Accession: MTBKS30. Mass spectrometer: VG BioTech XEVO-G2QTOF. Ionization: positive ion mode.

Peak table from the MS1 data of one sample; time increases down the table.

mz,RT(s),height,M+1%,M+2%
367.200,736,1.7e2,-,-
351.199,736,1.6e2,-,-
234.964,737,3.9e2,-,-
525.227,737,3.4e2,-,-
363.155,737,2.9e2,-,-
112.016,737,1.3e2,-,-
335.193,737,3.5e2,32,-
353.209,737,2.6e2,-,-
129.111,737,1.3e2,-,-
236.135,737,1.2e2,-,-
381.162,738,1.9e2,-,-
140.108,738,1.6e2,-,-
136.020,738,1.6e2,-,-
363.148,738,1.4e2,-,-
367.186,738,2.9e2,-,-
354.408,738,2.9e2,-,-
187.124,738,2.2e2,-,-
153.136,739,4.0e2,-,-
236.962,739,3.5e2,-,-
353.203,739,1.8e2,-,-
351.187,739,3.4e2,-,-
233.079,739,1.7e2,-,-
125.083,739,1.3e2,-,-
189.963,741,1.7e2,-,-
429.234,742,2.2e2,-,-
200.123,742,1.5e2,-,-
335.202,743,3.0e2,-,-
207.155,743,1.5e2,-,-
200.160,743,1.5e2,-,-
525.235,743,2.1e2,-,-
381.171,743,2.0e2,-,-
240.159,743,1.9e2,-,-
354.415,743,1.8e2,-,-
347.184,743,1.6e2,-,-
236.146,744,1.9e2,-,-
349.179,745,4.5e2,-,-
200.130,745,2.2e2,-,-
184.129,745,1.8e2,-,-
337.218,745,1.7e2,-,-
142.095,745,1.3e2,-,-
365.165,745,2.9e2,-,-
184.137,745,2.0e2,-,-
525.226,746,4.6e2,-,-
100.074,746,1.9e2,-,-
537.155,746,1.2e2,-,-
536.166,746,3.8e2,-,-
569.364,746,2.8e2,-,-
111.020,746,2.2e2,-,-
202.182,746,2.1e2,-,-
560.088,746,1.9e2,-,-
381.164,746,1.8e2,-,-
353.216,746,1.5e2,-,-
275.122,746,1.4e2,-,-
383.178,746,1.4e2,-,-
200.169,746,1.3e2,-,-
234.960,747,4.2e2,-,-
367.194,747,1.7e2,-,-
427.166,747,1.6e2,-,-
379.147,747,1.2e2,-,-
351.194,748,3.6e2,-,-
191.959,748,1.4e2,-,-
537.182,748,1.3e2,-,-
428.996,748,1.2e2,-,-
560.104,748,1.2e2,-,-
100.078,749,1.4e2,-,-
279.099,749,1.2e2,-,-
277.988,749,1.1e2,-,-
363.159,750,2.0e2,-,-
565.143,750,1.3e2,-,-
122.924,751,1.8e2,-,-
365.171,751,2.1e2,-,-
236.146,752,3.5e2,-,-
200.125,752,1.5e2,-,-
307.172,752,1.2e2,-,-
427.154,753,1.7e2,-,-
559.098,753,3.0e2,-,-
198.148,753,2.0e2,-,-
136.023,753,1.9e2,-,-
369.200,753,1.1e2,-,-
351.189,754,4.2e2,-,-
236.965,754,3.6e2,-,-
200.130,754,3.0e2,-,-
105.952,754,1.4e2,-,-
146.980,754,5.4e2,-,-
365.179,754,2.4e2,-,-
705.133,754,1.1e2,-,-
153.138,755,7.1e2,-,-
202.177,755,4.9e2,-,-
143.131,755,2.6e2,-,-
367.180,755,2.4e2,38,-
275.124,755,1.3e2,-,-
353.200,755,1.3e2,-,-
254.154,755,5.7e2,-,-
130.158,755,4.2e2,-,-
236.142,755,3.0e2,-,-
200.165,755,2.5e2,-,-
240.161,755,1.9e2,-,-
399.194,756,2.6e2,-,-
112.085,756,2.3e2,-,-
140.105,756,1.4e2,-,-
